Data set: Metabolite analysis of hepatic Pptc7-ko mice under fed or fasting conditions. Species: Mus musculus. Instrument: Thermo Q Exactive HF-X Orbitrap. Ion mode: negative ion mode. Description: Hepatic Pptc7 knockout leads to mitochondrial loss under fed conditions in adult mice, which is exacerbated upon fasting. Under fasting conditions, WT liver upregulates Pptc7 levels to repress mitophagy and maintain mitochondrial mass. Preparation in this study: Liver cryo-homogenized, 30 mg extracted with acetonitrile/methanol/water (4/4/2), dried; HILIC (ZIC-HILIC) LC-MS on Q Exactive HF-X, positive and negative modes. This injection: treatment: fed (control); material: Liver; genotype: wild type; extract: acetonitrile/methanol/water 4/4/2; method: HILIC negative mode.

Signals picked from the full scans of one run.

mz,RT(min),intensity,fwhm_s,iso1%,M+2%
450.2318,0.56,1.5e6,2,-,-
182.0451,0.57,4.8e6,2,-,-
480.2782,0.57,4.7e6,2,-,-
373.2591,0.57,4.6e6,2,-,-
529.2843,0.57,3.8e6,3,-,-
860.5351,0.57,3.1e6,2,-,-
541.2255,0.57,3.1e6,2,-,-
811.5314,0.57,1.7e6,2,-,-
226.1444,0.58,5.0e6,2,-,-
243.1022,0.58,4.2e6,2,-,-
547.3281,0.58,3.0e6,2,-,-
171.1018,0.58,2.6e6,3,-,-
253.1806,0.58,2.4e6,2,-,-
501.3210,0.58,2.3e6,2,-,-
185.1175,0.58,2.2e6,2,-,-
236.1048,0.58,2.2e6,2,-,-
257.1756,0.58,1.9e6,2,-,-
221.1543,0.58,1.7e6,2,-,-
434.2653,0.59,2.1e6,3,23,-
123.9011,0.59,2.0e6,15,-,-
599.3193,0.59,1.5e6,2,-,-
329.1898,0.59,1.1e6,2,-,-
283.1183,0.59,1.1e6,6,-,-
678.2907,0.59,9.8e5,2,-,-
612.2607,0.59,9.4e5,2,-,-
401.2179,0.59,7.5e5,3,-,-
304.2360,0.59,7.4e5,3,-,-
786.5071,0.59,7.4e5,6,-,-
431.2277,0.59,6.4e5,3,-,-
411.1270,0.60,5.0e6,3,20,-
217.0024,0.60,2.5e6,3,-,-
235.9731,0.60,2.2e6,5,-,-
201.0248,0.60,1.7e6,3,-,-
280.2358,0.60,7.9e5,5,-,-
365.2329,0.60,6.9e5,6,-,-
488.2375,0.61,5.4e6,4,29,-
101.0010,0.61,2.1e6,8,-,-
201.9176,0.61,1.1e6,4,-,-
276.9914,0.61,1.0e6,5,-,-
127.0003,0.61,9.5e5,5,-,-
